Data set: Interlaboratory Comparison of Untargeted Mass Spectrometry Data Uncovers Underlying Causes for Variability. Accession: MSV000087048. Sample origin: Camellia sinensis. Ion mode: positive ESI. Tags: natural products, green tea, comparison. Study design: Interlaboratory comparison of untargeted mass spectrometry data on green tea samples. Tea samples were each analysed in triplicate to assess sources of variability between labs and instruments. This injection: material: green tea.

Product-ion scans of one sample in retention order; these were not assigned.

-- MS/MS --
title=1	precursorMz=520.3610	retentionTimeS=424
104.108/0.612
105.112/0.035
184.074/1.000
185.077/0.070
258.110/0.024
337.275/0.024
502.330/0.244
503.331/0.069

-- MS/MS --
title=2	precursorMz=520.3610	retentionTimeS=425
104.108/0.630
105.110/0.046
184.074/1.000
185.078/0.055
258.111/0.029
481.330/0.050
502.329/0.248
503.333/0.088

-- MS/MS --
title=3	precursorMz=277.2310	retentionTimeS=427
67.060/0.139
81.070/0.140
93.071/0.243
95.084/0.408
107.083/0.207
109.101/0.415
121.101/0.406
123.120/0.165
135.116/0.754
145.097/0.190
147.115/0.137
149.131/0.218
154.902/0.424
159.118/0.116
161.137/0.145
177.918/0.149
179.918/0.208
195.131/0.124
195.931/1.000
196.078/0.109
197.895/0.198
197.930/0.423
201.047/0.735
202.914/0.116
220.919/0.229
221.155/0.111
238.010/0.111
263.240/0.112

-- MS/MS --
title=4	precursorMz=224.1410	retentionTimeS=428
58.065/0.022
79.054/0.082
91.054/0.028
93.071/0.267
94.073/0.021
100.113/0.042
101.950/0.103
119.047/0.047
121.067/0.226
122.068/0.021
165.055/1.000
166.058/0.115
182.962/0.030

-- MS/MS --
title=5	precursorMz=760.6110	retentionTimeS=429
184.074/1.000
185.068/0.027
185.080/0.045

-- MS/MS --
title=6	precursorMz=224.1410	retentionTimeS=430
58.065/0.036
60.081/0.023
79.054/0.097
91.054/0.040
93.070/0.295
100.115/0.024
101.951/0.174
119.049/0.052
121.066/0.250
122.071/0.023
137.965/0.024
142.978/0.026
143.119/0.023
165.055/1.000
166.059/0.104
167.064/0.021

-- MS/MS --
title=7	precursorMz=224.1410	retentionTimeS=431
58.066/0.042
60.080/0.042
79.055/0.088
91.055/0.042
93.071/0.337
94.075/0.021
99.968/0.028
101.951/0.122
119.050/0.050
121.065/0.324
122.068/0.021
137.967/0.026
143.119/0.020
165.056/1.000
166.059/0.095
167.061/0.024
178.119/0.030
182.962/0.023

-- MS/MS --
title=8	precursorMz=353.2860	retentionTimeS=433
81.070/0.084
93.070/0.042
95.086/0.105
107.086/0.061
109.102/0.100
119.086/0.032
121.102/0.088
123.117/0.106
131.085/0.041
133.102/0.043
135.118/0.127
137.133/0.041
145.102/0.050
147.117/0.062
149.133/0.104
159.118/0.075
161.133/0.055
163.148/0.096
173.132/0.108
177.163/0.050
187.150/0.069
233.226/0.045
243.211/0.229
244.215/0.054
261.222/1.000
262.225/0.210
279.232/0.038
335.259/0.066

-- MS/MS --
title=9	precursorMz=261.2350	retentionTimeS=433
69.072/0.113
79.054/0.262
81.070/0.181
83.082/0.092
91.055/0.146
93.071/0.194
95.085/0.397
105.069/0.145
107.087/0.452
109.103/0.247
119.088/0.128
121.102/0.610
131.085/0.173
133.103/0.249
135.116/0.540
136.929/0.515
145.101/0.200
147.117/0.218
149.133/0.773
159.117/0.214
161.132/0.404
163.148/0.598
173.133/0.209
177.166/0.097
187.146/0.164
219.176/0.190
243.210/1.000
244.220/0.124

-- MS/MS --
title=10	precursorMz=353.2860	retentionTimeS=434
67.055/0.080
95.086/0.104
105.071/0.056
109.099/0.075
119.051/0.146
121.102/0.086
123.118/0.066
133.099/0.067
135.116/0.080
137.129/0.050
145.103/0.123
147.117/0.075
149.132/0.145
159.117/0.072
161.131/0.057
163.147/0.051
173.134/0.127
187.112/0.449
201.166/0.061
233.231/0.047
243.215/0.127
261.222/1.000
262.228/0.164
296.296/0.083
315.194/0.526
316.202/0.049
335.260/0.064
336.259/0.066

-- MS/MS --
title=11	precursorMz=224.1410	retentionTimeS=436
58.063/0.037
60.081/0.022
79.054/0.110
91.052/0.031
93.070/0.283
100.112/0.026
101.951/0.097
119.050/0.032
121.066/0.220
165.055/1.000
166.058/0.093

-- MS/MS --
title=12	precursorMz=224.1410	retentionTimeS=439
58.066/0.026
60.082/0.026
77.040/0.032
79.054/0.095
91.052/0.020
93.070/0.371
94.075/0.040
99.968/0.027
100.106/0.020
101.950/0.119
119.050/0.038
121.066/0.339
122.068/0.020
142.976/0.039
165.055/1.000
166.059/0.095

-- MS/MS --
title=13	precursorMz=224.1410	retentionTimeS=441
58.066/0.029
79.055/0.111
91.055/0.029
93.070/0.437
94.073/0.027
99.968/0.032
100.113/0.036
101.950/0.197
119.049/0.058
121.065/0.360
122.066/0.026
137.966/0.020
165.055/1.000
165.157/0.021
166.059/0.084

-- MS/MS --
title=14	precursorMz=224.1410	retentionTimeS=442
58.065/0.027
60.080/0.058
79.055/0.107
93.070/0.316
94.075/0.022
99.970/0.026
100.108/0.028
101.951/0.173
119.050/0.029
121.065/0.257
145.100/0.034
146.089/0.021
165.055/1.000
166.060/0.129
182.968/0.031

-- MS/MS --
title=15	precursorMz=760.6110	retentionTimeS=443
184.074/1.000
185.077/0.060

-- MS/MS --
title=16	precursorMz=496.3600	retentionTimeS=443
104.108/0.653
105.111/0.046
184.074/1.000
185.077/0.064
258.111/0.026
313.273/0.032
478.329/0.263
479.332/0.075

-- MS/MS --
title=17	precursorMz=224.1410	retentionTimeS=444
79.054/0.086
91.053/0.029
93.070/0.299
94.075/0.027
99.971/0.045
100.114/0.033
101.951/0.166
119.048/0.025
121.066/0.276
142.974/0.033
165.055/1.000
166.059/0.093

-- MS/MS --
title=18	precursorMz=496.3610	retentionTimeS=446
104.107/0.704
105.111/0.037
184.074/1.000
185.075/0.068
258.111/0.028
313.274/0.025
478.328/0.284
479.334/0.080
480.331/0.026

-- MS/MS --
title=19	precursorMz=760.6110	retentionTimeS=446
184.074/1.000
185.077/0.082

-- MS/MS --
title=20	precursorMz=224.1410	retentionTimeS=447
58.066/0.022
79.055/0.095
93.071/0.304
99.969/0.031
101.950/0.132
119.051/0.032
121.065/0.265
122.068/0.026
137.965/0.022
138.974/0.027
165.056/1.000
166.057/0.067
166.067/0.022

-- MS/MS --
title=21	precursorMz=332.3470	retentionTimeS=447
91.055/0.535
92.060/0.065
240.268/1.000
241.274/0.177
252.880/0.093

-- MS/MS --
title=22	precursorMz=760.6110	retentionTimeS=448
184.074/1.000
185.078/0.079

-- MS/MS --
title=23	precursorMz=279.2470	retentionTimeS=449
67.054/0.287
81.070/0.822
93.071/0.090
95.086/1.000
96.089/0.078
107.086/0.080
109.101/0.422
121.101/0.089
123.117/0.345
131.086/0.071
135.117/0.164
137.133/0.362
147.117/0.082
149.132/0.106
151.148/0.153
159.117/0.090
161.133/0.078
163.112/0.071
163.148/0.082
173.133/0.251
177.128/0.072
187.148/0.115
191.145/0.100
195.137/0.075
209.154/0.171
223.170/0.095
243.211/0.086
261.221/0.116

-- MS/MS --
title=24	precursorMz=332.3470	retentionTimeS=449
58.064/0.054
91.055/0.388
240.268/1.000
241.271/0.221

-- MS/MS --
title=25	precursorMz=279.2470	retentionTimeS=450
67.054/0.358
69.070/0.079
81.070/0.961
83.085/0.133
93.069/0.076
95.086/1.000
96.088/0.122
107.086/0.118
109.101/0.434
121.103/0.156
123.117/0.413
131.086/0.139
133.100/0.077
135.117/0.142
137.133/0.261
147.118/0.111
149.132/0.111
151.148/0.105
159.117/0.168
163.150/0.121
173.134/0.209
177.127/0.102
187.146/0.140
195.139/0.103
201.049/0.086
223.170/0.106
243.210/0.117
261.222/0.130

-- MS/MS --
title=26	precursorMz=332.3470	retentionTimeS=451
91.055/0.470
240.268/1.000
241.270/0.147
291.133/0.141

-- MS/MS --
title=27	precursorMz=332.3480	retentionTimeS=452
91.055/0.470
240.270/1.000
241.274/0.156

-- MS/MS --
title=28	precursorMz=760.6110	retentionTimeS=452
184.074/1.000
185.078/0.073

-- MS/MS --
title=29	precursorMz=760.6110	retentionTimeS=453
184.074/1.000
185.076/0.068

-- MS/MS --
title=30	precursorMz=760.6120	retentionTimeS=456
184.074/1.000
185.076/0.083

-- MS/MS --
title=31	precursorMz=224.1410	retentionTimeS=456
60.080/0.024
79.054/0.068
91.054/0.023
93.070/0.291
94.074/0.047
100.113/0.024
101.949/0.132
119.052/0.038
121.064/0.223
122.067/0.028
165.055/1.000
166.058/0.089
167.060/0.027

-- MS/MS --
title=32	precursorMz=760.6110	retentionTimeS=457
184.074/1.000
185.078/0.062

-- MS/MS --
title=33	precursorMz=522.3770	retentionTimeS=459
104.107/0.628
105.109/0.046
184.074/1.000
185.075/0.052
258.112/0.043
504.344/0.274
505.350/0.092

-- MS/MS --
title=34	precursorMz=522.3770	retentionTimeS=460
86.097/0.022
104.108/0.649
105.111/0.031
184.074/1.000
185.077/0.080
258.111/0.032
339.288/0.020
504.343/0.263
505.348/0.090

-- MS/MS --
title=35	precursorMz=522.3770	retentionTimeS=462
104.107/0.584
105.112/0.036
184.074/1.000
185.080/0.048
186.073/0.024
339.285/0.061
481.334/0.023
504.345/0.240
505.351/0.063

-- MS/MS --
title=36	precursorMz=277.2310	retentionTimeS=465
67.055/0.389
79.057/0.163
81.070/0.278
93.069/0.588
95.085/0.653
99.080/0.195
105.073/0.272
107.086/0.690
109.101/0.464
121.102/0.593
135.117/1.000
147.114/0.174
149.132/0.543
151.112/0.271
154.904/0.324
161.132/0.293
163.108/0.180
163.149/0.150
177.922/0.173
195.930/0.930
197.926/0.232
201.037/0.287
201.046/0.202
201.060/0.157
220.915/0.201
231.208/0.156
235.168/0.170
259.207/0.181

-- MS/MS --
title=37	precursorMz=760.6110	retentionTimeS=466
184.074/1.000
185.079/0.061

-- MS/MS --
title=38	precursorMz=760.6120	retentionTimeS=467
184.074/1.000
185.077/0.063

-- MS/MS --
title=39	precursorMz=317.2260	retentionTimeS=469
189.158/0.831
213.264/0.670
219.180/0.975
220.177/1.000

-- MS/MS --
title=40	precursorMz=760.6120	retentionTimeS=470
184.074/1.000
185.078/0.063

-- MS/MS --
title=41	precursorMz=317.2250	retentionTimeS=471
97.066/0.247
123.102/0.248
136.935/0.430
137.132/0.228
151.146/0.357
155.069/0.233
156.889/0.471
171.099/0.264
175.122/0.300
197.914/0.238
199.125/0.383
218.043/0.269
219.174/1.000
220.178/0.248
221.060/0.801
234.910/0.734
237.117/0.632
258.128/0.290
273.041/0.274
275.259/0.677
277.033/0.362
279.088/0.409
280.258/0.222
282.315/0.233
283.166/0.315
303.235/0.264

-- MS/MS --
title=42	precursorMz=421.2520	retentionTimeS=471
146.983/0.306
203.045/0.135
221.055/0.166
321.144/1.000
322.147/0.151

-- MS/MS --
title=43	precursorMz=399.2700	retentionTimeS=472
55.053/0.021
57.069/0.049
83.085/0.174
98.985/0.047
101.097/0.252
124.998/0.020
143.011/0.123
199.074/1.000
200.079/0.070
225.088/0.030
243.099/0.039
283.264/0.026
296.294/0.021
299.162/0.556
300.165/0.081
357.148/0.078
358.151/0.044

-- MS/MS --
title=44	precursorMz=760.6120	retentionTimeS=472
184.074/1.000
185.077/0.076
421.232/0.052

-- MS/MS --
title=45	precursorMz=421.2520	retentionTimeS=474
146.982/0.350
203.043/0.159
213.048/0.032
221.057/0.144
321.143/1.000
322.147/0.151
323.154/0.036
341.174/0.136
347.176/0.036

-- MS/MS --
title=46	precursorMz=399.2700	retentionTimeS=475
56.059/0.026
57.071/0.048
83.086/0.163
98.983/0.041
101.098/0.174
111.043/0.031
125.000/0.059
129.055/0.031
143.013/0.095
199.073/1.000
200.077/0.036
201.074/0.021
210.114/0.022
225.087/0.029
283.262/0.134
283.279/0.029
296.290/0.132
297.294/0.042
299.133/0.040
299.163/0.435
300.164/0.061
319.187/0.051
357.147/0.406
358.149/0.169
359.136/0.086
364.298/0.021
383.418/0.024
399.265/0.060

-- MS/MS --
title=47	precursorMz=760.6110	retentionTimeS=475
184.073/1.000
185.077/0.061

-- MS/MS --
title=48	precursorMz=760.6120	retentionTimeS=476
184.074/1.000
185.077/0.057

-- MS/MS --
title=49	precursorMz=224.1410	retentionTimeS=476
58.065/0.031
60.080/0.040
79.054/0.066
91.055/0.057
93.071/0.376
94.067/0.020
94.075/0.030
99.969/0.033
100.112/0.078
101.950/0.106
119.049/0.060
121.065/0.400
165.055/1.000
166.058/0.094
182.961/0.040

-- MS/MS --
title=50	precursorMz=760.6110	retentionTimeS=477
184.074/1.000
185.076/0.065

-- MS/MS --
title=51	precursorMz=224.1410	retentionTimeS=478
60.080/0.032
79.054/0.066
83.088/0.022
91.058/0.020
93.071/0.330
95.085/0.022
97.943/0.020
99.968/0.023
100.114/0.063
101.948/0.091
119.048/0.034
121.066/0.411
137.962/0.022
165.056/1.000
166.058/0.146
182.961/0.021
